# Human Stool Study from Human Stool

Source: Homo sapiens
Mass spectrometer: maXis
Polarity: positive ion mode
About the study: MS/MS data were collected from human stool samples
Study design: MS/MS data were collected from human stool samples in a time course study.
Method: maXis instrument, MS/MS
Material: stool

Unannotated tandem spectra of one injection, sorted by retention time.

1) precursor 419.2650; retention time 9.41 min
-----
419.264 | 100
359.244 | 25
417.248 | 25
360.251 | 18
149.131 | 14
171.104 | 13
179.035 | 11
105.072 | 11
114.067 | 11
345.186 | 11
320.686 | 10
109.101 | 10
177.122 | 10
236.176 | 9
-----

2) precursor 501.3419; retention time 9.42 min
-----
501.341 | 100
499.363 | 30
246.148 | 14
184.067 | 13
341.236 | 11
361.214 | 11
499.326 | 10
478.838 | 10
184.002 | 10
416.311 | 10
194.973 | 10
288.255 | 10
135.095 | 10
180.060 | 9
-----

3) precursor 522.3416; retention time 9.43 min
-----
184.069 | 100
245.143 | 43
104.104 | 31
339.283 | 20
522.336 | 16
199.140 | 15
128.106 | 14
185.069 | 14
340.281 | 13
132.100 | 11
352.278 | 9
124.998 | 7
265.246 | 7
273.166 | 7
-----

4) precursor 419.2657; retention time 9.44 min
-----
419.266 | 100
359.247 | 28
417.246 | 26
179.027 | 20
109.101 | 15
123.113 | 12
371.303 | 10
358.247 | 10
171.106 | 9
341.208 | 9
401.209 | 9
317.066 | 9
404.892 | 9
174.090 | 9
-----

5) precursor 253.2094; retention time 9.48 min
-----
196.094 | 100
205.100 | 57
189.087 | 51
203.103 | 38
188.076 | 38
155.067 | 25
217.101 | 23
181.069 | 22
169.074 | 17
195.086 | 15
226.105 | 15
185.088 | 14
115.956 | 14
182.075 | 14
-----

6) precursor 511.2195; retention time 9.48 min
-----
511.221 | 100
452.208 | 8
453.211 | 4
438.193 | 2
493.212 | 2
231.127 | 2
184.066 | 2
451.206 | 2
437.192 | 1
393.200 | 1
315.171 | 1
407.218 | 1
439.181 | 1
174.106 | 1
-----

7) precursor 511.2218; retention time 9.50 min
-----
511.221 | 100
452.209 | 10
453.210 | 4
393.195 | 2
451.198 | 2
337.265 | 2
454.213 | 1
438.193 | 1
135.114 | 1
231.132 | 1
379.190 | 1
328.173 | 1
493.207 | 1
184.069 | 1
-----

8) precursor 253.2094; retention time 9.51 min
-----
196.095 | 100
189.087 | 46
205.100 | 42
181.070 | 41
195.085 | 38
188.078 | 36
226.103 | 35
203.100 | 30
197.099 | 18
180.064 | 14
217.102 | 13
175.075 | 12
170.079 | 12
182.082 | 10
-----

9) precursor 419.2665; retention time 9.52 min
-----
419.266 | 100
359.247 | 12
317.235 | 7
137.056 | 5
417.244 | 4
191.103 | 4
151.073 | 4
177.090 | 4
163.071 | 3
357.212 | 3
157.095 | 3
205.105 | 3
149.092 | 2
314.223 | 2
-----

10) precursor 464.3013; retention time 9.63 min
-----
292.291 | 100
155.006 | 37
310.305 | 36
309.170 | 28
293.295 | 27
205.121 | 25
327.175 | 21
335.170 | 19
191.103 | 18
345.189 | 17
142.063 | 17
383.135 | 15
400.273 | 14
167.069 | 14
-----

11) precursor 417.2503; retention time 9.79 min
-----
417.251 | 100
315.222 | 19
177.085 | 18
357.232 | 13
415.230 | 12
145.098 | 12
137.057 | 12
105.071 | 11
133.106 | 10
147.070 | 10
363.212 | 10
341.277 | 10
227.170 | 9
215.178 | 9
-----

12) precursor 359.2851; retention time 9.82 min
-----
135.114 | 100
149.129 | 82
107.084 | 75
109.099 | 67
121.099 | 47
359.284 | 46
95.085 | 44
163.144 | 42
147.114 | 39
133.099 | 34
249.179 | 28
150.131 | 28
161.130 | 26
163.108 | 24
-----

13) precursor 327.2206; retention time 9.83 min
-----
327.220 | 100
109.098 | 16
119.080 | 13
175.139 | 11
307.243 | 10
237.228 | 9
325.209 | 8
161.126 | 8
263.167 | 8
191.172 | 8
218.867 | 8
107.084 | 8
99.084 | 7
99.114 | 7
-----

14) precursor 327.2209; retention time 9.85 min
-----
327.221 | 100
325.202 | 27
95.082 | 17
93.065 | 17
121.100 | 14
147.116 | 13
189.155 | 12
152.151 | 12
97.997 | 10
137.094 | 10
219.040 | 10
261.107 | 10
113.057 | 10
159.076 | 10
-----

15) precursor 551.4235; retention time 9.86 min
-----
273.173 | 100
128.104 | 88
114.089 | 48
315.143 | 20
174.111 | 19
392.341 | 17
160.090 | 17
417.257 | 16
327.226 | 16
217.090 | 16
363.204 | 15
243.198 | 15
129.109 | 14
274.172 | 14
-----

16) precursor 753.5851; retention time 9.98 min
-----
359.285 | 100
360.288 | 30
341.276 | 21
149.130 | 16
195.133 | 15
323.265 | 12
263.193 | 11
135.114 | 11
249.179 | 11
163.144 | 11
181.118 | 9
209.148 | 8
177.160 | 8
245.219 | 8
-----

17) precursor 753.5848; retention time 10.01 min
-----
359.286 | 100
360.289 | 28
323.266 | 18
341.275 | 17
195.133 | 13
149.130 | 12
249.178 | 12
135.114 | 11
263.194 | 11
163.144 | 10
177.159 | 9
209.148 | 8
342.278 | 8
181.116 | 7
-----

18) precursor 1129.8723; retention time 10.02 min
-----
359.285 | 100
360.289 | 37
341.274 | 19
323.266 | 6
195.132 | 5
249.178 | 5
135.114 | 4
237.179 | 4
163.145 | 4
205.187 | 4
342.279 | 4
-----

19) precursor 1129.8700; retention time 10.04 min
-----
359.285 | 100
360.289 | 33
341.273 | 22
323.271 | 10
177.162 | 8
342.277 | 8
163.144 | 8
135.113 | 8
245.219 | 7
195.132 | 7
361.295 | 7
149.130 | 6
237.178 | 6
191.173 | 5
-----

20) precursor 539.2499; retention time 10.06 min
-----
539.249 | 100
480.240 | 8
411.345 | 5
481.236 | 4
301.130 | 2
128.105 | 2
493.214 | 2
147.105 | 2
466.231 | 2
333.200 | 2
291.981 | 2
259.144 | 2
258.137 | 2
137.052 | 2
-----

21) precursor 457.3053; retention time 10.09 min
-----
137.043 | 100
457.305 | 20
240.118 | 12
155.008 | 12
165.085 | 10
273.182 | 8
135.116 | 5
227.109 | 5
252.100 | 5
455.305 | 5
455.355 | 5
270.122 | 5
189.173 | 4
232.042 | 4
-----

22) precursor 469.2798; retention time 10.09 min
-----
155.006 | 100
98.983 | 20
173.016 | 14
229.039 | 13
111.118 | 4
119.085 | 4
-----

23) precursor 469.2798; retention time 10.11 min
-----
155.006 | 100
98.982 | 33
229.040 | 11
173.017 | 10
147.110 | 6
156.009 | 5
-----

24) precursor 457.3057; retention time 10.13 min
-----
137.042 | 100
165.086 | 47
457.302 | 21
155.006 | 12
149.124 | 10
421.343 | 10
166.086 | 9
138.048 | 9
187.138 | 7
416.335 | 7
205.113 | 7
342.322 | 7
121.103 | 7
231.101 | 7
-----

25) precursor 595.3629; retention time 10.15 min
-----
595.362 | 100
319.216 | 68
301.134 | 51
320.218 | 21
162.087 | 13
470.248 | 12
321.166 | 11
302.131 | 11
279.221 | 9
317.196 | 9
303.161 | 9
147.117 | 8
133.081 | 8
128.105 | 7
-----

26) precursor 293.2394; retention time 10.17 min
-----
113.057 | 100
95.047 | 47
159.113 | 23
115.956 | 22
135.113 | 21
133.097 | 19
133.975 | 15
106.074 | 15
133.125 | 15
121.106 | 15
123.114 | 15
136.072 | 15
261.200 | 15
225.109 | 15
-----

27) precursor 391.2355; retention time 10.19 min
-----
391.234 | 100
331.210 | 13
191.101 | 10
151.072 | 8
109.096 | 7
321.263 | 6
130.065 | 6
153.123 | 6
389.226 | 6
309.134 | 6
121.099 | 5
135.047 | 5
149.029 | 5
133.100 | 5
-----

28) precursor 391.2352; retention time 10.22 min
-----
391.234 | 100
331.215 | 12
201.156 | 9
125.021 | 8
193.111 | 8
147.115 | 8
150.027 | 8
161.130 | 7
353.149 | 7
135.116 | 7
167.101 | 6
182.120 | 6
158.999 | 6
222.036 | 6
-----

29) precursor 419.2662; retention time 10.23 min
-----
419.265 | 100
358.277 | 16
357.274 | 15
147.114 | 12
417.251 | 12
161.129 | 11
107.084 | 8
135.113 | 8
189.157 | 8
119.082 | 8
340.267 | 8
148.117 | 8
284.240 | 7
359.271 | 7
-----

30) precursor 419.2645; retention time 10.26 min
-----
419.263 | 100
358.275 | 22
137.058 | 18
417.240 | 15
357.266 | 13
147.111 | 12
315.209 | 11
316.216 | 11
221.048 | 10
357.228 | 10
295.125 | 10
164.152 | 9
341.273 | 9
322.252 | 8
-----

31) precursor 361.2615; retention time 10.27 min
-----
149.128 | 100
135.115 | 84
177.160 | 65
107.083 | 61
359.285 | 58
133.098 | 51
163.145 | 51
121.099 | 46
189.160 | 40
195.133 | 37
147.112 | 36
181.116 | 33
161.129 | 32
109.098 | 30
-----

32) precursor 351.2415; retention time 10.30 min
-----
351.238 | 100
121.092 | 15
135.114 | 13
190.037 | 10
95.089 | 10
137.089 | 10
150.979 | 10
133.102 | 10
200.147 | 10
216.828 | 9
91.058 | 9
129.072 | 9
131.085 | 9
186.100 | 9
-----

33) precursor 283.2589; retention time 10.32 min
-----
107.083 | 100
135.114 | 88
121.099 | 76
149.129 | 60
163.144 | 50
95.084 | 40
109.099 | 40
93.068 | 40
97.064 | 33
111.079 | 31
177.158 | 31
139.108 | 30
97.100 | 29
153.124 | 23
-----

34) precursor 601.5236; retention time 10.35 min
-----
265.247 | 100
283.257 | 92
247.236 | 71
284.259 | 22
149.129 | 21
266.249 | 19
153.124 | 18
163.144 | 17
135.114 | 17
139.109 | 17
167.139 | 16
181.154 | 14
177.159 | 13
248.239 | 13
-----

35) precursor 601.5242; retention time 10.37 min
-----
265.247 | 100
283.257 | 98
247.236 | 67
266.249 | 20
284.259 | 20
149.129 | 19
153.124 | 18
163.144 | 17
135.114 | 16
167.139 | 15
177.159 | 15
139.109 | 14
181.154 | 13
248.239 | 13
-----

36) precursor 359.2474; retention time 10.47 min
-----
359.248 | 100
153.119 | 25
321.208 | 18
175.144 | 18
135.114 | 17
149.126 | 17
181.154 | 15
339.208 | 12
322.202 | 12
357.225 | 12
98.974 | 12
154.129 | 12
61.071 | 11
188.113 | 11
-----

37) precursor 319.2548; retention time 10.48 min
-----
113.057 | 100
95.048 | 31
145.097 | 13
105.069 | 12
93.068 | 12
133.098 | 10
147.112 | 10
121.098 | 10
114.062 | 9
117.067 | 9
95.084 | 9
159.113 | 8
135.113 | 8
107.083 | 8
-----

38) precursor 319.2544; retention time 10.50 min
-----
113.058 | 100
95.048 | 29
91.052 | 17
131.082 | 14
139.072 | 12
114.061 | 10
121.099 | 10
107.084 | 9
135.112 | 9
159.112 | 9
145.098 | 8
117.069 | 8
153.087 | 8
119.083 | 8
-----

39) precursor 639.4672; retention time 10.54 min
-----
323.283 | 100
287.264 | 62
337.260 | 55
357.222 | 50
305.274 | 44
135.114 | 40
339.208 | 40
121.098 | 36
323.248 | 34
205.188 | 29
247.233 | 26
149.127 | 26
109.098 | 24
95.084 | 21
-----

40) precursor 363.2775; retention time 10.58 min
-----
363.276 | 100
339.209 | 23
321.203 | 19
98.977 | 13
361.227 | 12
357.218 | 10
323.214 | 10
247.232 | 9
125.023 | 9
361.351 | 8
259.135 | 8
135.109 | 8
137.905 | 7
210.191 | 7
-----

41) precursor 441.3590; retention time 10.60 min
-----
140.065 | 100
121.098 | 33
189.158 | 31
147.113 | 27
159.111 | 26
165.087 | 26
163.141 | 25
133.099 | 25
187.028 | 24
257.223 | 24
161.130 | 22
173.128 | 21
175.144 | 21
215.172 | 20
-----

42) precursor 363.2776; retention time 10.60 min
-----
363.275 | 100
321.202 | 40
340.214 | 34
339.208 | 32
361.226 | 29
265.251 | 29
358.232 | 21
239.089 | 19
303.189 | 19
153.067 | 18
153.121 | 17
143.148 | 17
87.892 | 16
115.075 | 16
-----

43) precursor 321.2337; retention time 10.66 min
-----
321.230 | 100
113.057 | 68
95.047 | 27
95.084 | 19
107.084 | 13
91.052 | 12
147.114 | 12
149.128 | 11
157.096 | 10
305.264 | 10
171.113 | 10
114.061 | 10
156.086 | 9
105.067 | 9
-----

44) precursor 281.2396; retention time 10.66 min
-----
107.083 | 100
109.098 | 97
121.100 | 89
135.113 | 83
149.127 | 71
91.053 | 71
95.084 | 64
217.119 | 57
105.068 | 55
97.099 | 54
163.142 | 49
149.018 | 48
123.113 | 47
133.098 | 46
-----

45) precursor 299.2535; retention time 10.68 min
-----
141.124 | 100
109.099 | 52
123.114 | 51
95.084 | 42
107.083 | 34
133.098 | 31
147.113 | 27
235.234 | 26
245.219 | 22
105.068 | 21
253.245 | 21
161.128 | 21
169.155 | 20
119.083 | 16
-----

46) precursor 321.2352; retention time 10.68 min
-----
321.232 | 100
113.057 | 68
95.048 | 19
145.099 | 17
105.070 | 11
131.081 | 11
114.059 | 10
133.098 | 9
161.131 | 8
159.111 | 8
129.066 | 8
119.080 | 8
139.073 | 8
135.112 | 7
-----

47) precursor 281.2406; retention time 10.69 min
-----
109.098 | 100
107.083 | 96
119.083 | 75
147.111 | 74
123.116 | 72
95.086 | 71
135.114 | 68
105.068 | 67
149.127 | 67
133.097 | 65
141.124 | 61
149.018 | 56
93.067 | 56
254.132 | 52
-----

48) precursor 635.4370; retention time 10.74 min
-----
321.230 | 100
299.250 | 69
355.204 | 48
337.202 | 39
373.215 | 33
281.239 | 24
322.234 | 21
323.282 | 19
245.224 | 18
253.244 | 16
635.434 | 14
141.124 | 12
263.229 | 10
135.113 | 10
-----

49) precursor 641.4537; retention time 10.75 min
-----
299.250 | 100
343.212 | 79
281.238 | 40
253.245 | 23
300.253 | 22
141.124 | 21
323.284 | 21
245.219 | 19
135.113 | 16
263.229 | 15
287.264 | 14
344.215 | 13
324.288 | 12
109.100 | 11
-----

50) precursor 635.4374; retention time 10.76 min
-----
321.231 | 100
299.248 | 66
337.201 | 62
355.204 | 49
635.438 | 29
322.235 | 25
373.215 | 23
281.237 | 23
263.229 | 21
338.204 | 14
121.098 | 14
245.218 | 12
161.128 | 12
356.209 | 11
-----

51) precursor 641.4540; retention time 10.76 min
-----
299.249 | 100
343.212 | 83
281.239 | 39
300.253 | 24
323.284 | 22
253.245 | 21
141.124 | 20
344.216 | 17
263.229 | 15
245.219 | 14
135.115 | 13
305.273 | 12
345.227 | 11
287.264 | 11
-----

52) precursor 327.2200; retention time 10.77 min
-----
327.218 | 100
119.081 | 13
173.205 | 10
109.101 | 9
107.084 | 8
164.040 | 8
247.231 | 8
117.068 | 8
196.114 | 8
240.270 | 7
300.107 | 7
149.087 | 7
161.133 | 7
199.052 | 7
-----

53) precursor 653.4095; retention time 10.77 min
-----
371.177 | 100
373.178 | 47
353.165 | 41
321.230 | 29
215.051 | 22
372.180 | 19
375.172 | 19
271.075 | 19
355.168 | 18
352.160 | 16
374.177 | 15
370.180 | 14
391.188 | 12
653.412 | 12
-----

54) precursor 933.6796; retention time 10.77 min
-----
635.438 | 100
636.441 | 36
355.206 | 22
337.196 | 10
373.215 | 10
637.445 | 10
356.207 | 5
-----

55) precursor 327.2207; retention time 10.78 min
-----
327.221 | 100
133.100 | 7
81.109 | 7
121.096 | 6
95.054 | 6
106.085 | 6
274.083 | 6
186.043 | 6
122.102 | 6
187.138 | 6
271.231 | 6
277.208 | 6
186.071 | 6
160.083 | 6
-----

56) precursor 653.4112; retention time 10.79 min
-----
371.177 | 100
373.177 | 55
353.166 | 41
355.169 | 30
372.180 | 29
215.051 | 26
375.173 | 24
653.411 | 23
289.084 | 22
271.076 | 21
321.232 | 19
374.181 | 19
299.105 | 18
352.161 | 17
-----

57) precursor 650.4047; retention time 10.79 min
-----
371.178 | 100
353.167 | 35
373.179 | 32
352.163 | 24
372.180 | 21
370.180 | 20
355.168 | 14
350.144 | 14
215.052 | 13
321.232 | 12
650.407 | 11
334.150 | 10
271.074 | 9
369.181 | 9
-----

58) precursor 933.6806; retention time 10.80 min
-----
635.438 | 100
636.443 | 40
355.206 | 25
373.216 | 10
337.197 | 9
637.442 | 8
-----

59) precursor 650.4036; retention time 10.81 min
-----
371.178 | 100
353.167 | 31
352.161 | 23
373.178 | 22
372.181 | 21
370.181 | 20
321.232 | 13
271.076 | 12
215.052 | 12
355.168 | 11
354.170 | 10
351.153 | 10
334.150 | 9
350.146 | 9
-----

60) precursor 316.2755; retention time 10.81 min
-----
141.124 | 100
253.245 | 53
123.113 | 50
109.100 | 34
245.220 | 33
169.154 | 27
175.145 | 24
263.231 | 23
121.097 | 22
95.084 | 21
281.244 | 21
107.083 | 20
189.157 | 20
235.235 | 20
-----

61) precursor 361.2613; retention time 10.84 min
-----
361.257 | 100
141.123 | 50
355.206 | 49
299.251 | 45
163.144 | 30
356.209 | 26
161.132 | 26
175.139 | 24
133.095 | 24
321.240 | 23
245.216 | 23
106.076 | 22
207.164 | 21
138.068 | 20
-----

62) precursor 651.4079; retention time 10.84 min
-----
371.176 | 100
353.166 | 42
372.180 | 32
352.165 | 28
370.179 | 25
373.177 | 20
651.413 | 15
321.228 | 14
271.075 | 13
369.175 | 11
350.144 | 10
354.171 | 9
374.184 | 9
351.151 | 9
-----

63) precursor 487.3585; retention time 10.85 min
-----
355.205 | 100
337.196 | 62
373.214 | 57
356.207 | 39
485.347 | 27
299.246 | 17
338.203 | 17
357.214 | 13
374.220 | 12
149.136 | 12
113.056 | 12
208.091 | 11
141.120 | 11
297.182 | 11
-----

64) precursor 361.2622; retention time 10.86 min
-----
361.261 | 100
198.122 | 21
254.251 | 20
299.251 | 18
321.228 | 17
337.196 | 14
98.973 | 13
253.250 | 12
355.212 | 11
141.125 | 10
167.132 | 10
159.111 | 9
322.241 | 8
245.209 | 8
-----

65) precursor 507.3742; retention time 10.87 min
-----
355.205 | 100
198.122 | 88
358.253 | 78
337.195 | 74
189.115 | 48
358.754 | 37
373.213 | 36
377.226 | 32
359.254 | 29
98.974 | 24
374.222 | 24
338.197 | 23
149.132 | 19
321.272 | 19
-----

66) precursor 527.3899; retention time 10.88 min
-----
358.253 | 100
198.120 | 98
189.118 | 60
358.756 | 37
98.973 | 23
207.124 | 21
359.256 | 19
378.227 | 14
199.123 | 14
359.751 | 13
377.222 | 12
177.108 | 11
327.190 | 11
317.200 | 11
-----

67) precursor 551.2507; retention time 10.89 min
-----
551.251 | 100
523.257 | 40
524.259 | 15
495.261 | 14
451.238 | 6
536.227 | 6
496.263 | 5
525.262 | 5
508.233 | 4
449.221 | 4
423.240 | 4
522.251 | 3
435.207 | 3
507.222 | 3
-----

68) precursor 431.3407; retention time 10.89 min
-----
151.072 | 100
152.075 | 12
221.112 | 12
191.102 | 8
203.101 | 6
431.340 | 6
231.131 | 6
217.118 | 5
177.087 | 5
205.116 | 5
-----

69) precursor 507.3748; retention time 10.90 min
-----
198.121 | 100
355.208 | 71
189.116 | 54
337.195 | 54
373.214 | 51
358.253 | 32
358.754 | 30
356.212 | 30
207.123 | 23
338.198 | 23
374.220 | 18
377.221 | 16
109.098 | 15
168.109 | 14
-----

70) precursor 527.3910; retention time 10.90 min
-----
198.121 | 100
358.255 | 57
358.754 | 31
189.114 | 31
207.127 | 17
98.974 | 16
109.098 | 16
133.081 | 13
327.189 | 12
359.255 | 12
327.195 | 12
163.143 | 12
353.293 | 11
198.074 | 11
-----

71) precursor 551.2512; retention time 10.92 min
-----
551.251 | 100
523.257 | 41
524.260 | 14
495.261 | 12
451.239 | 8
536.225 | 6
423.242 | 4
496.263 | 3
508.232 | 3
449.221 | 3
525.264 | 3
450.227 | 2
522.249 | 2
424.244 | 2
-----

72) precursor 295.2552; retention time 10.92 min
-----
113.057 | 100
95.048 | 26
295.258 | 12
121.099 | 11
114.063 | 9
135.112 | 8
95.083 | 7
165.160 | 7
133.097 | 6
141.125 | 6
149.123 | 5
109.100 | 5
253.250 | 5
222.113 | 4
-----

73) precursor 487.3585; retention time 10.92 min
-----
355.208 | 100
337.197 | 54
373.214 | 45
356.210 | 32
485.346 | 20
374.222 | 17
141.127 | 16
357.211 | 12
123.115 | 11
133.097 | 10
484.346 | 10
191.173 | 10
338.202 | 10
94.072 | 9
-----

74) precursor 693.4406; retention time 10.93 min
-----
371.177 | 100
388.179 | 63
373.182 | 58
358.252 | 57
353.165 | 54
321.228 | 46
372.181 | 44
370.172 | 39
389.180 | 38
395.199 | 38
374.181 | 36
358.757 | 36
198.122 | 35
392.236 | 34
-----

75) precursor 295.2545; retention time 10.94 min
-----
113.057 | 100
95.047 | 43
114.062 | 14
295.254 | 11
109.063 | 11
135.115 | 9
95.085 | 8
105.067 | 7
121.098 | 7
123.115 | 6
161.129 | 6
109.097 | 6
277.246 | 6
149.129 | 5
-----

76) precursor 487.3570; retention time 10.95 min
-----
355.204 | 100
373.215 | 51
337.194 | 46
356.205 | 31
485.341 | 31
95.083 | 14
377.228 | 12
109.096 | 12
135.116 | 12
374.222 | 11
281.237 | 9
321.269 | 9
338.204 | 9
170.113 | 9
-----

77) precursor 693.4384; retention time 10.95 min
-----
371.176 | 100
373.178 | 67
358.252 | 66
370.168 | 57
321.231 | 52
353.167 | 49
395.193 | 46
388.180 | 44
372.177 | 40
374.177 | 39
392.238 | 37
399.235 | 36
389.185 | 36
189.117 | 33
-----

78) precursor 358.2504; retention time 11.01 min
-----
198.121 | 100
189.116 | 70
107.083 | 63
98.974 | 62
159.108 | 54
168.114 | 50
109.097 | 42
321.264 | 39
133.094 | 35
141.120 | 33
95.047 | 29
135.114 | 29
123.116 | 29
173.122 | 27
-----

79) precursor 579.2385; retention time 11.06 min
-----
535.250 | 100
536.254 | 45
537.263 | 27
538.268 | 9
506.202 | 6
-----

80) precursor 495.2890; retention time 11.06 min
-----
155.005 | 100
98.981 | 38
229.038 | 20
361.260 | 16
337.194 | 14
173.014 | 12
161.124 | 11
362.251 | 10
144.080 | 9
125.093 | 9
347.267 | 9
421.706 | 9
237.225 | 8
297.068 | 8
-----

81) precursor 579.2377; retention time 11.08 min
-----
535.249 | 100
536.251 | 39
537.264 | 34
538.268 | 11
506.208 | 4
-----

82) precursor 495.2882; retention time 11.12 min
-----
155.004 | 100
98.982 | 34
198.119 | 25
361.255 | 19
189.109 | 13
362.266 | 13
493.301 | 13
173.009 | 12
395.247 | 11
379.213 | 10
347.247 | 9
214.111 | 9
215.977 | 9
175.139 | 9
-----

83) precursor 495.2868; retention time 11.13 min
-----
155.004 | 100
361.255 | 21
198.115 | 16
173.012 | 15
98.982 | 14
189.114 | 14
229.039 | 12
347.267 | 10
347.243 | 10
109.094 | 10
337.197 | 8
145.066 | 7
373.243 | 7
207.126 | 7
-----

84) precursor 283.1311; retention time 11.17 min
-----
253.122 | 100
223.113 | 91
216.105 | 39
209.098 | 36
208.090 | 31
232.116 | 24
201.084 | 21
230.119 | 21
215.098 | 19
224.117 | 17
194.076 | 17
202.091 | 16
244.120 | 14
195.081 | 10
-----

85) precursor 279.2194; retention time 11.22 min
-----
149.018 | 100
95.081 | 34
109.095 | 28
173.124 | 24
107.081 | 24
131.079 | 22
223.110 | 21
133.100 | 17
123.110 | 16
150.019 | 15
149.126 | 15
253.122 | 14
119.080 | 14
149.092 | 14
-----

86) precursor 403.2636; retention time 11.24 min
-----
151.069 | 100
403.261 | 27
191.096 | 26
152.072 | 10
205.113 | 9
285.161 | 8
150.060 | 8
177.083 | 7
123.076 | 6
303.168 | 6
147.110 | 6
203.099 | 5
107.045 | 5
387.274 | 4
-----

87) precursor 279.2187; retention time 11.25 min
-----
149.016 | 100
123.113 | 21
96.086 | 16
173.120 | 14
95.083 | 14
119.082 | 13
121.019 | 12
223.113 | 12
147.108 | 12
121.095 | 11
105.063 | 11
109.097 | 10
209.128 | 10
65.074 | 9
-----

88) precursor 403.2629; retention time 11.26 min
-----
151.068 | 100
403.262 | 61
303.179 | 17
152.072 | 15
177.087 | 10
191.094 | 8
135.075 | 8
285.160 | 8
305.167 | 8
275.695 | 7
175.145 | 6
185.041 | 6
95.080 | 6
221.005 | 6
-----

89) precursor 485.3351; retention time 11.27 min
-----
485.335 | 100
155.007 | 10
321.263 | 9
359.135 | 8
483.312 | 8
482.326 | 8
167.155 | 7
149.096 | 7
471.322 | 7
171.008 | 7
468.338 | 7
175.011 | 6
198.123 | 6
422.309 | 6
-----

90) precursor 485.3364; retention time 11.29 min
-----
485.338 | 100
162.084 | 18
482.368 | 15
483.371 | 12
183.985 | 11
155.004 | 9
299.162 | 8
321.256 | 8
339.329 | 8
463.198 | 8
135.112 | 8
190.087 | 8
133.055 | 7
466.314 | 7
-----

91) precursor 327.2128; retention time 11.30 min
-----
327.215 | 100
325.196 | 19
176.978 | 14
142.997 | 12
160.988 | 12
289.200 | 11
219.212 | 11
238.117 | 11
119.079 | 11
235.124 | 11
130.993 | 11
262.050 | 10
98.967 | 10
155.099 | 10
-----
